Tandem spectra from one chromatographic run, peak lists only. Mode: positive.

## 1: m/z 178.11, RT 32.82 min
strong (>30%): 135.993 136.990 150.050 150.902 160.111 161.115
medium (5-30%): 67.984 96.131 105.992 107.992 110.000 124.944 132.064 134.976 153.052 162.997
weak (<5%): 77.887 81.035 94.966 106.870 132.893 148.888 154.813

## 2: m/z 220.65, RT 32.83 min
strong (>30%): 165.068 177.051 177.965 179.047 192.050 193.021 202.066 203.030
medium (5-30%): 108.884 113.115 121.962 125.981 132.176 137.874 151.064 152.111 153.172 159.074 161.073 162.183 166.055 174.131 176.132 180.097 190.845 194.174 203.941 206.240

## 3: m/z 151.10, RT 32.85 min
strong (>30%): 109.932 110.945 122.956 123.925
medium (5-30%): 95.086 108.963 132.898 134.076
weak (<5%): 105.097 106.993 107.894 120.909 121.910 134.932

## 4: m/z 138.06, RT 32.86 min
strong (>30%): 93.872 95.032 97.041 110.011 110.943 120.998
medium (5-30%): 56.072 80.006 81.997 109.060 119.844 123.151
weak (<5%): 53.946 66.960 84.996 118.857

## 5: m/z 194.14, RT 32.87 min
strong (>30%): 147.926 151.018 151.986 153.124 166.118 176.062 177.162
medium (5-30%): 96.862 110.069 112.122 123.128 124.119 126.057 133.178 134.000 134.917 135.852 138.057 150.081 154.153 163.888 167.115 174.118
weak (<5%): 59.000 106.944 114.077 131.128 148.869

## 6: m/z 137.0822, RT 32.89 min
strong (>30%): 94.938
medium (5-30%): 108.987 109.912 120.016
weak (<5%): 67.933 95.967 96.979

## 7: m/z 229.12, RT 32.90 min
strong (>30%): 171.063 183.045 187.113 188.011 189.008 201.071 202.012 211.033 212.085
medium (5-30%): 89.065 103.142 107.069 120.948 173.219 184.024 185.132 185.985 191.116 212.946 213.944
weak (<5%): 82.957 85.110 116.963 123.887 142.955

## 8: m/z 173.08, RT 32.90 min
strong (>30%): 130.982 132.087 145.067 145.943
medium (5-30%): 126.960 132.901 158.118
weak (<5%): 105.028 127.983 139.111

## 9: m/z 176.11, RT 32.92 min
strong (>30%): 81.915 135.098 149.047
medium (5-30%): 133.073 134.103 136.085 147.907 161.150
weak (<5%): 94.938 96.031 118.030 122.159 123.156 130.123 158.074 159.034

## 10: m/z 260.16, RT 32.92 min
strong (>30%): 191.984 201.092 201.999 217.046 218.216 219.160 232.108 233.213 242.052 243.170
medium (5-30%): 111.993 123.896 148.970 151.134 175.182 176.095 177.165 188.986 203.162 204.182 213.126 214.990 216.176 228.168 231.146 240.808 244.218 245.153

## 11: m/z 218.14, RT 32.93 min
strong (>30%): 136.080 176.098 177.230 190.079 200.032 201.165 218.142
medium (5-30%): 111.065 125.103 133.098 134.088 138.130 150.089 159.020 160.059 162.185 164.161 172.134 174.941 203.084
weak (<5%): 124.082 134.987 147.152 151.927 161.061 177.991 182.090 186.173

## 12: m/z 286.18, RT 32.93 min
strong (>30%): 157.165 193.057 215.188 216.007 228.130 230.260 240.176 241.150 243.277 243.994 246.077 258.992 268.189 269.137
medium (5-30%): 131.859 160.115 161.195 174.129 176.115 178.112 185.069 198.836 205.163 214.063 217.006 232.116 257.288 271.140

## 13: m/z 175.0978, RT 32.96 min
strong (>30%): 133.038 133.941 134.981 146.979 148.153 157.176 158.092
medium (5-30%): 105.078 118.956 121.989 129.104 145.993 160.019
weak (<5%): 69.027 83.077 93.030 108.979 110.071 117.037 119.887 124.035 131.085 131.936

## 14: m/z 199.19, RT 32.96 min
strong (>30%): 83.010 93.064 108.059 143.159 157.022 157.973 158.968 160.041 171.150 172.080 181.066 183.938
medium (5-30%): 68.893 70.088 82.010 94.071 107.028 110.999 121.993 125.088 126.026 129.004 136.168 141.075 155.193 156.040 163.127 166.985

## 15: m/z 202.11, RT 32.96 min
strong (>30%): 159.872 161.120 175.179 187.143
medium (5-30%): 94.991 120.096 129.029 133.902 137.126 146.013 149.116 162.058 174.059 184.067 185.124
weak (<5%): 67.970 83.883 106.944 111.859 131.881 135.026 142.025 173.045 187.986

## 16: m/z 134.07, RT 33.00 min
strong (>30%): 92.975 106.935
medium (5-30%): 94.038 105.952 117.148
weak (<5%): 79.914 111.095

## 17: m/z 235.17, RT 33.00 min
strong (>30%): 179.039
medium (5-30%): 165.069 167.213 175.045 189.103 190.877 192.905 206.997 217.162 218.059
weak (<5%): 109.089 109.946 136.975 138.153 151.147 152.121 160.999 175.992 177.187 190.158 191.930 195.907 203.215

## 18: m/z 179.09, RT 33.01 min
strong (>30%): 136.979 161.025
medium (5-30%): 122.960 133.060 134.980 135.997 138.125 151.101 151.970 162.138
weak (<5%): 93.089 97.949 110.081 110.922 143.132 150.066

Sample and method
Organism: Spheciospongia vesparium
MS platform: 7T LTQ FT Ultra, Thermo Fisher Scientific
Setting: near-shore hard bottom reef
Material: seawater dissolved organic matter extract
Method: reverse phase LC, positive ESI, FT-ICR
Treatment: inhalant reef water
Data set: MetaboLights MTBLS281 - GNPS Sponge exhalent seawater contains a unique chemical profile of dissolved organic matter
